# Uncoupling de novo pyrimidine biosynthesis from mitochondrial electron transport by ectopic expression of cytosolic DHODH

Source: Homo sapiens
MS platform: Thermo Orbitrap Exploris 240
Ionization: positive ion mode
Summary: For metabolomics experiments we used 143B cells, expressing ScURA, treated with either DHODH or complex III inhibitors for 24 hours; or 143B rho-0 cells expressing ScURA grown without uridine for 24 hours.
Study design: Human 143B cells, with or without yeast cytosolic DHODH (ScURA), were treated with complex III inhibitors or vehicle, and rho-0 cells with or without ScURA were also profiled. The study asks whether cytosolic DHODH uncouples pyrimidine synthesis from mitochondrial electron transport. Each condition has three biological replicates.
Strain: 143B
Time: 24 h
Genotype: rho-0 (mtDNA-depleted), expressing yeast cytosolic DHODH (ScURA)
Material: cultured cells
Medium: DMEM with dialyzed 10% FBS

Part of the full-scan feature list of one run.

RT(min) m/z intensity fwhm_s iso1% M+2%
14.55 432.838 1.5e5 8 - -
14.55 705.839 1.5e5 14 - -
14.55 202.921 1.5e5 21 - -
14.55 435.855 1.4e5 12 - -
14.55 128.947 1.3e5 17 - -
14.55 240.143 1.3e5 526 - -
14.55 128.933 1.2e5 15 - -
14.55 886.768 1.1e5 15 - -
14.55 600.829 1.1e5 17 - -
14.55 593.331 1.0e5 6 - -
14.55 68.312 9.2e4 12 - -
14.55 358.900 9.1e4 10 - -
14.55 677.313 8.5e4 10 - -
14.55 783.779 8.0e4 12 - -
14.55 852.775 6.6e4 6 - -
14.56 694.848 9.5e5 14 14 -
14.56 811.804 7.3e5 9 14 -
14.56 685.830 6.9e5 11 13 -
14.56 778.830 6.7e5 12 - -
14.56 853.795 5.7e5 9 24 -
14.56 623.829 5.2e5 10 - -
14.56 698.768 5.0e5 11 - -
14.56 674.839 4.7e5 12 - -
14.56 833.785 4.3e5 7 - -
14.56 605.793 3.4e5 10 - -
14.56 454.846 3.1e5 14 - -
14.56 802.785 2.6e5 9 - -
14.56 656.802 2.2e5 14 - -
14.56 645.812 2.1e5 15 - -
14.56 61.423 2.1e5 13 - -
14.56 63.428 1.9e5 13 - -
14.56 747.830 1.8e5 11 - -
14.56 789.822 1.8e5 7 - -
14.56 582.340 1.7e5 4 - -
14.56 317.916 1.6e5 12 - -
14.56 142.967 1.5e5 7 - -
14.56 65.870 1.5e5 11 - -
14.56 166.975 1.4e5 17 - -
14.56 60.985 1.4e5 7 - -
14.56 793.766 1.4e5 10 - -
14.56 812.305 1.4e5 11 74 -
14.56 499.829 1.3e5 10 - -
14.56 70.316 1.3e5 7 - -
14.56 873.803 1.3e5 7 - -
14.56 72.759 1.2e5 12 - -
14.56 731.754 1.2e5 15 - -
14.56 801.314 1.2e5 8 - -
14.56 835.758 1.1e5 12 - -
14.56 254.932 1.1e5 15 - -
14.56 866.733 1.1e5 9 - -
14.56 602.349 1.0e5 11 - -
14.56 792.296 9.1e4 12 - -
14.56 504.849 8.4e4 14 - -
14.56 313.235 8.3e4 17 - -
14.56 70.755 8.2e4 8 - -
14.56 624.331 8.1e4 14 - -
14.56 848.721 8.1e4 8 - -
14.56 95.219 7.6e4 13 - -
14.56 220.939 6.5e4 14 - -
14.56 251.944 6.1e4 6 - -
14.58 129.957 1.2e6 14 - -
14.58 822.794 1.1e6 12 16 -
14.58 610.866 1.0e6 13 - -
14.58 769.812 7.5e5 9 18 -
14.58 64.016 5.7e5 20 - -
14.58 643.839 5.6e5 10 - -
14.58 758.821 5.4e5 10 18 -
14.58 842.803 5.1e5 8 - -
14.58 581.838 5.0e5 11 - -
14.58 707.812 4.3e5 11 16 -
14.58 804.758 4.3e5 12 - -
14.58 106.972 3.6e5 15 - -
14.58 173.078 3.6e5 20 - -
14.58 603.820 3.3e5 8 - -
14.58 864.785 3.3e5 10 60 -
14.58 541.820 3.0e5 11 - -
14.58 729.793 2.3e5 9 - -
14.58 711.757 2.1e5 11 - -
14.58 667.793 2.0e5 10 - -
14.58 559.856 1.9e5 11 - -
14.58 625.803 1.7e5 11 - -
14.58 594.802 1.6e5 6 - -
14.58 186.956 1.6e5 11 - -
14.58 740.785 1.5e5 12 - -
14.58 686.331 1.5e5 11 61 -
14.58 655.331 1.4e5 10 - -
14.58 466.843 1.4e5 11 - -
14.58 739.313 1.4e5 11 - -
14.58 621.857 1.4e5 13 - -
14.58 709.784 1.3e5 16 - -
14.58 843.306 1.2e5 13 - -
14.58 666.322 1.2e5 15 - -
14.58 663.848 1.1e5 13 - -
14.58 477.847 1.0e5 10 - -
14.58 268.893 1.0e5 16 - -
14.58 762.766 9.4e4 13 - -
14.58 846.749 8.8e4 6 - -
14.58 79.648 8.3e4 14 - -
14.58 65.867 7.8e4 8 - -
14.58 102.091 6.5e4 7 - -
